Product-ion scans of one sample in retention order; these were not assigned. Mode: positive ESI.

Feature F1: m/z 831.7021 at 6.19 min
125.003 / 13; 184.074 / 100; 185.075 / 22; 194.936 / 5; 216.947 / 4; 234.044 / 5; 256.947 / 6; 262.990 / 5; 265.938 / 6; 272.849 / 6; 284.923 / 6; 288.079 / 5; 321.143 / 7; 352.887 / 5; 354.897 / 6; 354.971 / 5; 372.889 / 5; 374.244 / 6; 404.003 / 6; 420.908 / 6; 422.820 / 5; 429.245 / 5; 454.262 / 11; 516.299 / 6; 550.853 / 6; 598.897 / 5; 625.835 / 7; 648.807 / 9; 649.614 / 5; 665.015 / 6; 670.914 / 5; 694.392 / 5; 705.950 / 6; 774.604 / 8; 802.755 / 6; 830.060 / 7.

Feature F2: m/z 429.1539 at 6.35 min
90.979 / 38; 95.083 / 11; 121.025 / 7; 129.058 / 12; 129.079 / 5; 154.941 / 10; 158.105 / 9; 158.963 / 12; 168.920 / 5; 172.116 / 6; 198.990 / 7; 212.100 / 10; 226.950 / 17; 240.095 / 6; 289.214 / 5; 300.126 / 9; 311.293 / 100; 342.209 / 7; 345.213 / 8; 358.774 / 7; 359.253 / 6; 363.155 / 5; 370.152 / 6; 389.228 / 8; 404.191 / 16; 409.106 / 13; 410.155 / 6.

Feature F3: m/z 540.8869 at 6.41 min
80.949 / 7; 82.065 / 6; 101.072 / 7; 104.991 / 5; 135.115 / 5; 200.953 / 12; 238.924 / 5; 252.267 / 18; 252.883 / 8; 264.270 / 100; 265.272 / 18; 266.258 / 9; 282.279 / 8; 283.285 / 7; 290.849 / 6; 295.121 / 11; 311.294 / 7; 312.298 / 9; 312.931 / 7; 313.125 / 11; 331.162 / 10; 373.227 / 4; 456.961 / 5; 471.257 / 6; 495.297 / 10.

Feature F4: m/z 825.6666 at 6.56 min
86.096 / 4; 128.953 / 4; 158.961 / 4; 184.073 / 100; 184.889 / 4; 187.081 / 6; 217.086 / 6; 237.185 / 4; 252.966 / 5; 264.931 / 4; 267.137 / 5; 277.213 / 5; 320.860 / 3; 352.918 / 5; 367.172 / 5; 376.997 / 6; 447.903 / 4; 473.724 / 5; 493.243 / 4; 537.824 / 4; 592.598 / 4; 620.835 / 4; 640.584 / 10; 642.592 / 10; 643.589 / 14; 672.878 / 4; 687.494 / 4; 754.611 / 6; 757.563 / 4; 764.582 / 7; 766.573 / 16; 767.576 / 5; 779.034 / 4; 823.524 / 4; 823.652 / 5; 823.695 / 4.

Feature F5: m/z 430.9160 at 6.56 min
89.063 / 11; 90.976 / 100; 108.989 / 12; 124.021 / 5; 128.951 / 8; 158.965 / 66; 176.971 / 7; 182.893 / 13; 184.888 / 8; 210.115 / 6; 226.952 / 28; 264.096 / 7; 278.913 / 12; 311.301 / 9; 317.201 / 7; 341.116 / 6; 344.753 / 5; 345.916 / 5; 361.001 / 7; 363.188 / 6; 367.142 / 6; 393.155 / 6; 404.163 / 9; 429.284 / 64; 429.311 / 40.

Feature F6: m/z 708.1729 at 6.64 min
90.976 / 9; 98.986 / 16; 158.962 / 21; 184.072 / 100; 185.075 / 11; 186.081 / 8; 226.935 / 10; 240.060 / 7; 246.888 / 8; 264.280 / 6; 289.217 / 9; 326.904 / 9; 329.213 / 9; 362.920 / 7; 367.133 / 7; 373.228 / 7; 375.211 / 9; 376.888 / 6; 394.840 / 7; 401.998 / 8; 408.056 / 9; 434.902 / 5; 436.854 / 8; 437.265 / 6; 439.155 / 6; 464.198 / 11; 499.324 / 5; 505.961 / 5; 565.533 / 9; 566.820 / 6; 576.976 / 7; 601.173 / 10; 661.440 / 6; 704.559 / 7; 708.177 / 60.

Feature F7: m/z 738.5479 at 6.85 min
81.069 / 5; 97.100 / 5; 106.113 / 5; 138.058 / 5; 146.974 / 5; 158.965 / 14; 184.072 / 60; 185.077 / 14; 200.958 / 5; 226.950 / 12; 233.011 / 5; 263.862 / 5; 264.930 / 6; 279.163 / 5; 388.796 / 7; 398.970 / 6; 435.196 / 5; 438.287 / 5; 439.232 / 6; 479.353 / 5; 551.514 / 5; 559.483 / 5; 597.492 / 7; 600.494 / 5; 651.210 / 5; 652.833 / 8; 673.499 / 8; 674.496 / 5; 675.544 / 5; 680.523 / 5; 682.482 / 5; 683.472 / 9; 734.585 / 8; 735.493 / 11; 736.469 / 11; 738.549 / 100.

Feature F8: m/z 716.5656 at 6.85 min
90.977 / 7; 96.078 / 4; 121.108 / 4; 128.953 / 7; 149.136 / 4; 164.939 / 4; 174.949 / 7; 184.073 / 100; 198.084 / 5; 200.951 / 12; 226.955 / 7; 242.937 / 15; 248.242 / 4; 252.269 / 15; 252.890 / 4; 264.268 / 63; 265.270 / 13; 282.279 / 7; 310.927 / 14; 341.106 / 4; 373.353 / 5; 378.910 / 4; 444.342 / 4; 445.058 / 4; 469.095 / 4; 506.493 / 9; 518.493 / 15; 536.501 / 9; 537.510 / 5; 576.485 / 5; 577.532 / 6; 579.538 / 7; 625.322 / 4; 684.365 / 5; 697.209 / 4; 698.559 / 4.

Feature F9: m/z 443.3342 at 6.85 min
100.078 / 8; 119.085 / 8; 128.957 / 15; 148.995 / 10; 149.045 / 11; 182.969 / 15; 212.196 / 12; 229.115 / 7; 245.033 / 6; 372.168 / 6; 375.202 / 11; 403.322 / 5; 443.333 / 100.

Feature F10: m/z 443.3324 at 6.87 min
83.060 / 9; 184.982 / 7; 232.925 / 8; 275.126 / 8; 305.097 / 9; 364.105 / 5; 368.040 / 5; 385.187 / 7; 401.009 / 6; 411.247 / 7; 420.831 / 5; 443.336 / 100.

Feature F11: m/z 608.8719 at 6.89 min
83.060 / 18; 90.978 / 3; 109.077 / 4; 109.100 / 4; 158.963 / 6; 159.118 / 4; 198.962 / 4; 198.996 / 4; 200.952 / 100; 201.946 / 5; 204.152 / 4; 221.114 / 3; 223.115 / 4; 252.875 / 4; 255.225 / 4; 265.999 / 3; 295.104 / 3; 302.900 / 3; 323.128 / 5; 324.199 / 4; 334.214 / 4; 335.151 / 5; 336.927 / 29; 340.085 / 3; 342.920 / 3; 348.859 / 3; 388.312 / 3; 407.308 / 5; 416.235 / 3; 447.277 / 5; 490.279 / 4; 566.800 / 3; 605.378 / 7; 605.431 / 14; 605.599 / 3; 606.394 / 4.

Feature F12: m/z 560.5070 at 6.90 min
149.957 / 12; 160.099 / 7; 161.097 / 9; 200.956 / 12; 218.916 / 14; 220.958 / 8; 222.939 / 6; 226.952 / 6; 276.185 / 5; 348.251 / 8; 351.152 / 7; 353.195 / 5; 385.205 / 6; 426.249 / 8; 465.252 / 8; 491.375 / 5; 504.272 / 7; 525.879 / 8; 557.598 / 10; 560.503 / 100.

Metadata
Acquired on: maXis
Study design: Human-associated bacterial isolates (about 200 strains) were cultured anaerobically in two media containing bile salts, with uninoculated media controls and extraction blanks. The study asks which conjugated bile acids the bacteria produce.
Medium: fecal culture medium with bile salts
Method: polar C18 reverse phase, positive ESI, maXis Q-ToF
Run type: medium control
Extract: methanol
Time: 72 h anaerobic incubation
Strain: Gardnerella vaginalis JCP8151A
Study: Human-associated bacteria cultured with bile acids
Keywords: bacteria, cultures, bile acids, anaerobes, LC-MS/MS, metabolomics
